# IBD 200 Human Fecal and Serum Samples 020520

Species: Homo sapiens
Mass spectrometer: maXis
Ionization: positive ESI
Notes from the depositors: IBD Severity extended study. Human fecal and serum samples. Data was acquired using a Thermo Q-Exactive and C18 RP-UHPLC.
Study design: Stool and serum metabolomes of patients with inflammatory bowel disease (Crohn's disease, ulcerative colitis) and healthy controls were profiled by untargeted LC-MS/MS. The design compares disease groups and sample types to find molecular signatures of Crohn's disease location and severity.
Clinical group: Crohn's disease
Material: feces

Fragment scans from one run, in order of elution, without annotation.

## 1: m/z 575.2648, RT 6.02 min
108.045/51; 136.043/81; 209.077/44; 250.103/428; 251.107/125; 276.120/134; 278.137/53; 280.152/102; 292.151/364; 293.151/102; 302.100/47; 306.140/69; 319.138/48; 361.136/44; 362.153/194; 380.164/260; 422.211/250; 424.217/59; 440.222/1000; 441.226/396; 442.227/47; 448.199/61; 466.202/357; 467.206/164; 468.207/51

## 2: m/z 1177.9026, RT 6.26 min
357.280/1000; 358.283/288; 359.286/33; 375.290/429; 376.291/110; 393.301/61; 767.582/106; 768.585/75; 785.592/815; 786.595/441; 787.600/119

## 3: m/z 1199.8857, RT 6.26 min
415.282/890; 416.285/290; 417.288/36; 433.293/58; 807.574/1000; 808.579/528; 809.578/151; 810.590/32

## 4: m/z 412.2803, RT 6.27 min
121.064/31; 135.117/36; 149.131/38; 161.132/39; 163.150/45; 175.147/50; 187.152/35; 189.161/37; 193.123/32; 195.140/95; 207.140/46; 215.181/52; 219.170/31; 223.094/36; 235.169/61; 237.111/32; 243.208/57; 261.182/49; 275.197/70; 321.255/79; 339.274/97; 340.274/31; 357.279/1000; 358.283/238; 359.285/100; 395.226/33; 396.230/36

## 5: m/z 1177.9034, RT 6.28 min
155.072/38; 213.114/31; 357.279/1000; 358.287/290; 359.279/62; 375.291/413; 376.293/135; 393.300/142; 749.568/33; 767.586/125; 768.578/98; 769.579/37; 785.592/890; 786.593/427; 787.598/110

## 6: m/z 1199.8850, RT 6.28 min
415.282/946; 416.283/216; 433.292/75; 434.294/47; 805.439/37; 807.575/1000; 808.576/577; 809.575/209

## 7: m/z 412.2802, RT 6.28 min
101.061/49; 121.100/50; 123.043/71; 135.118/126; 155.113/44; 161.136/56; 163.148/75; 175.151/43; 177.128/62; 195.140/65; 205.081/48; 213.078/46; 215.181/56; 221.150/80; 269.188/42; 301.211/73; 321.257/101; 339.267/51; 357.279/1000; 358.281/226; 385.258/43; 395.228/49

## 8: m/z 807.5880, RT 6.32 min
413.268/1000; 414.269/278; 415.282/670; 416.286/266; 417.292/44; 433.299/35

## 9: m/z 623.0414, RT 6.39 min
269.940/44; 291.938/55; 331.956/119; 393.971/150; 395.965/42; 413.976/122; 415.973/121; 455.988/170; 457.983/57; 475.995/168; 477.989/401; 478.991/43; 540.006/901; 541.011/108; 558.018/329; 623.034/1000

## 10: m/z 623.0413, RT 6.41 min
331.953/114; 351.959/101; 393.970/181; 395.966/53; 413.976/150; 415.974/153; 455.985/199; 457.987/89; 475.993/162; 477.990/428; 540.007/1000; 541.012/114; 558.017/387; 559.024/47

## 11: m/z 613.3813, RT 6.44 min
123.040/46; 153.055/44; 164.080/72; 325.149/46; 339.101/42; 553.354/240; 554.348/46; 610.345/151; 611.335/85; 613.372/1000

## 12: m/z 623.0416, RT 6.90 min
290.929/68; 291.938/51; 331.956/108; 353.956/49; 373.965/64; 393.970/180; 395.966/54; 413.976/134; 415.971/149; 455.989/197; 457.984/86; 475.994/245; 477.989/400; 540.005/1000; 541.007/93; 558.017/336

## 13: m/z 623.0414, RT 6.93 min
269.937/40; 289.944/59; 290.927/40; 331.952/87; 333.952/43; 351.960/70; 393.973/176; 413.978/115; 415.976/79; 455.988/179; 456.994/44; 475.993/165; 477.988/311; 478.988/43; 540.007/872; 541.011/115; 558.019/273; 559.014/48; 623.034/1000

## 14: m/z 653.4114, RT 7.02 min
95.053/53; 165.053/46; 197.079/53; 225.063/51; 253.106/47; 327.153/49; 341.164/47; 493.310/64; 521.327/51; 553.354/79; 653.403/1000

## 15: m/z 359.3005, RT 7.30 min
67.055/110; 79.055/153; 81.071/397; 83.086/128; 91.055/136; 93.070/579; 94.073/86; 95.087/801; 105.070/180; 107.087/830; 109.102/689; 119.086/182; 121.102/1000; 123.116/131; 133.100/388; 135.117/990; 136.122/134; 145.101/192; 147.117/168; 149.097/137; 149.133/757; 150.138/138; 151.114/146; 153.093/95; 159.118/166; 161.134/328; 163.149/238; 167.107/86; 175.151/112; 177.129/187; 177.167/107; 189.163/133; 209.151/100; 249.188/86; 263.201/126; 341.288/88

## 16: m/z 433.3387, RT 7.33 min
85.064/52; 93.071/42; 95.088/73; 105.071/44; 113.059/56; 121.102/88; 135.119/75; 145.101/38; 147.118/115; 148.119/50; 159.120/84; 161.133/202; 173.139/38; 174.137/45; 188.150/39; 199.148/48; 209.077/50; 213.161/57; 243.082/39; 255.211/1000; 256.216/217; 257.222/43; 265.179/42; 273.222/679; 274.229/109; 357.283/71; 415.316/79; 431.240/44

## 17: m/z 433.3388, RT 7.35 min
81.068/31; 93.071/63; 95.088/33; 105.070/70; 107.086/41; 113.062/81; 119.087/43; 121.101/49; 125.098/34; 133.099/38; 135.118/45; 145.102/110; 146.106/48; 147.117/240; 149.137/36; 159.118/151; 161.134/285; 162.134/31; 163.148/30; 173.133/155; 174.136/51; 191.069/32; 213.169/47; 255.210/1000; 256.213/287; 257.212/38; 273.223/722; 274.223/236; 283.245/33; 357.276/94; 415.323/94; 416.335/42

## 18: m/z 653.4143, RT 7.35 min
168.959/16; 553.354/133; 554.355/51; 653.405/1000

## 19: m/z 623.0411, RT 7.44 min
289.944/59; 311.950/52; 329.959/50; 331.955/97; 351.961/81; 353.953/43; 393.973/105; 413.976/147; 415.974/105; 455.990/200; 457.984/41; 475.993/135; 477.990/331; 478.982/43; 540.005/934; 541.010/94; 558.018/257; 623.032/1000

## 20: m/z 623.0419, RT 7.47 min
125.993/56; 289.945/53; 331.954/70; 351.961/82; 353.958/70; 373.961/44; 393.969/180; 413.977/112; 415.973/157; 455.990/130; 457.983/56; 475.994/195; 477.991/335; 540.006/1000; 541.011/114; 558.015/320

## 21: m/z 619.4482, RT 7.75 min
269.934/37; 274.933/37; 289.945/107; 311.947/30; 331.952/91; 333.952/35; 351.957/48; 391.974/51; 393.972/150; 413.978/131; 415.972/98; 455.987/120; 457.988/67; 475.998/223; 477.991/367; 494.013/32; 540.005/1000; 541.007/113; 558.018/312

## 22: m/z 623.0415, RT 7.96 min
125.991/51; 269.940/46; 289.945/62; 331.953/110; 351.963/72; 393.971/157; 413.978/86; 415.972/104; 416.958/49; 455.985/146; 457.982/47; 475.993/172; 477.988/421; 540.005/1000; 541.005/121; 558.018/296

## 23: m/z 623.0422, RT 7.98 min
287.948/41; 289.945/59; 331.956/77; 351.958/54; 353.956/46; 393.970/181; 413.980/102; 415.973/88; 455.990/163; 475.992/188; 477.990/310; 478.988/63; 540.007/1000; 541.010/119; 558.014/338; 602.024/51

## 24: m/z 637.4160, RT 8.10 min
71.051/241; 158.964/241; 226.953/664; 237.106/197; 257.149/197; 317.165/197; 335.174/224; 425.221/217; 537.363/1000; 635.385/569

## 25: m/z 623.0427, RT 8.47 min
331.955/106; 351.960/49; 352.949/57; 393.969/129; 411.980/48; 413.976/109; 415.972/150; 455.990/156; 457.983/41; 475.995/204; 477.991/283; 478.983/43; 540.007/1000; 541.008/98; 558.017/324

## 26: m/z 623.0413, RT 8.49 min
125.993/43; 269.936/41; 292.927/41; 331.958/84; 353.956/44; 393.971/124; 395.968/53; 413.979/76; 415.970/111; 455.985/138; 457.979/58; 475.994/139; 477.990/319; 478.991/50; 540.007/960; 541.010/101; 558.016/307; 559.013/41; 623.033/1000

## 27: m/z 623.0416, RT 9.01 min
269.940/37; 290.926/66; 311.951/37; 329.959/38; 331.953/90; 351.962/76; 353.955/38; 391.980/50; 393.969/152; 413.979/96; 415.971/120; 416.963/42; 455.986/185; 457.992/75; 475.993/180; 477.989/350; 478.989/66; 540.008/1000; 541.012/97; 558.019/247; 559.017/40

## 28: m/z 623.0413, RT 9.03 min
123.043/43; 269.936/52; 289.943/49; 291.944/41; 331.954/81; 333.952/50; 349.969/41; 351.960/86; 354.950/44; 373.963/40; 393.970/211; 395.970/43; 413.977/186; 415.973/156; 455.986/131; 457.983/78; 475.994/289; 477.990/402; 478.987/68; 540.005/1000; 541.011/118; 558.018/381

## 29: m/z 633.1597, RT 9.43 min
123.045/131; 137.055/74; 158.962/50; 181.084/62; 205.088/64; 225.072/62; 226.950/120; 242.851/52; 294.867/63; 295.150/49; 631.448/71; 633.150/1000

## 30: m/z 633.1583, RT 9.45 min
90.976/50; 104.995/31; 184.887/45; 193.086/36; 195.096/50; 197.079/79; 200.955/64; 209.081/33; 209.991/30; 211.095/31; 226.876/35; 226.950/67; 235.093/35; 237.112/35; 267.123/48; 293.138/36; 294.871/44; 355.083/32; 362.853/30; 458.405/30; 467.169/34; 631.464/33; 633.149/1000

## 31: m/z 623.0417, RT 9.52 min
269.940/43; 287.947/43; 292.922/59; 331.952/48; 353.962/41; 373.964/46; 393.968/125; 395.963/45; 413.977/114; 415.974/117; 416.970/43; 455.990/140; 457.986/42; 475.998/158; 477.989/420; 478.983/58; 540.005/1000; 541.011/75; 558.015/329

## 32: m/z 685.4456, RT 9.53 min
137.055/45; 163.072/54; 181.089/43; 193.079/53; 194.090/49; 195.101/61; 209.080/125; 216.921/83; 218.915/53; 226.952/96; 251.090/46; 253.101/43; 265.106/76; 277.145/48; 281.128/56; 295.115/62; 307.184/53; 311.143/55; 395.208/41; 441.089/41; 683.353/64; 683.429/68; 685.437/1000

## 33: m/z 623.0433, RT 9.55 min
291.936/49; 311.951/64; 331.954/122; 351.963/105; 393.971/333; 395.970/56; 413.974/103; 415.980/123; 455.990/230; 457.994/75; 475.994/212; 477.988/437; 540.006/1000; 541.009/142; 558.018/412; 559.030/56; 621.306/51

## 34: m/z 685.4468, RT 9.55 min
123.043/134; 137.056/70; 177.096/59; 181.084/63; 193.085/79; 193.122/83; 197.083/77; 216.922/51; 226.954/54; 237.112/98; 253.107/82; 253.153/72; 280.894/65; 323.149/46; 325.159/42; 352.888/44; 685.438/1000

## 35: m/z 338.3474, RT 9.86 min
67.057/220; 69.071/709; 71.086/112; 72.080/131; 79.055/308; 81.071/344; 83.086/1000; 86.060/293; 91.055/230; 93.071/488; 95.086/876; 97.065/365; 97.102/712; 99.080/99; 100.076/546; 107.087/609; 109.102/469; 111.081/249; 111.120/156; 114.092/491; 121.100/686; 122.103/110; 123.118/156; 125.097/193; 128.107/229; 135.117/739; 142.124/186; 149.133/402; 153.127/163; 156.137/102; 163.148/125; 170.155/106; 177.165/155; 296.331/205; 303.303/131; 321.317/110

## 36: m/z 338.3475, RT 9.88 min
67.055/196; 69.071/923; 71.086/231; 72.083/117; 77.040/80; 79.054/342; 81.071/524; 83.050/115; 83.086/1000; 85.103/136; 86.061/333; 86.097/118; 91.055/161; 93.071/586; 95.086/693; 97.065/420; 97.102/725; 100.076/411; 100.112/95; 107.086/547; 109.102/374; 111.081/359; 111.117/203; 114.092/408; 121.102/458; 123.117/120; 125.097/137; 128.107/164; 135.117/503; 139.112/189; 142.123/111; 149.133/256; 153.127/129; 156.139/80; 163.147/117; 296.332/111

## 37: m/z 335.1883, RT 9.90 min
67.055/137; 69.071/475; 71.086/225; 72.081/110; 79.054/320; 81.070/559; 83.050/79; 83.086/1000; 85.101/96; 86.061/340; 86.097/84; 91.054/78; 93.071/489; 95.086/561; 96.081/86; 97.065/474; 97.102/569; 100.076/407; 107.085/631; 109.102/375; 111.081/308; 111.117/216; 114.092/304; 114.128/80; 121.101/558; 123.116/181; 125.096/305; 128.107/178; 128.144/89; 135.118/404; 142.122/111; 149.134/285; 156.139/84; 163.149/74; 296.333/121; 303.305/83

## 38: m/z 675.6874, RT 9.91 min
83.086/48; 97.102/54; 111.117/66; 114.091/40; 121.102/44; 128.108/34; 135.116/31; 142.123/47; 149.132/47; 163.147/33; 198.187/59; 200.952/42; 212.205/43; 303.304/162; 321.315/292; 322.318/83; 338.342/1000; 339.347/318

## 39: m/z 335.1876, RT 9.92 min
67.055/145; 69.071/711; 71.086/218; 72.081/134; 79.054/401; 81.071/656; 83.086/1000; 85.100/188; 86.062/208; 86.097/206; 93.070/583; 95.086/748; 97.065/509; 97.101/707; 100.076/401; 100.113/101; 105.071/82; 107.086/530; 109.103/439; 111.081/410; 111.117/369; 114.091/493; 114.130/82; 119.061/79; 121.103/663; 123.117/143; 125.098/233; 125.132/127; 128.109/115; 128.146/86; 135.117/695; 139.113/127; 142.122/124; 149.134/259; 163.148/142; 296.331/184

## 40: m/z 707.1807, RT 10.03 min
64.979/288; 123.043/682; 138.067/220; 153.053/379; 158.965/367; 193.079/348; 197.078/496; 200.954/296; 211.093/538; 216.923/390; 223.098/227; 226.955/1000; 237.109/227; 252.877/246; 255.114/220; 277.142/254; 293.133/277; 323.149/383; 329.120/227; 337.130/224; 349.124/220; 355.071/258; 363.143/227; 367.169/296; 451.244/250; 570.288/246; 607.395/284; 705.511/288
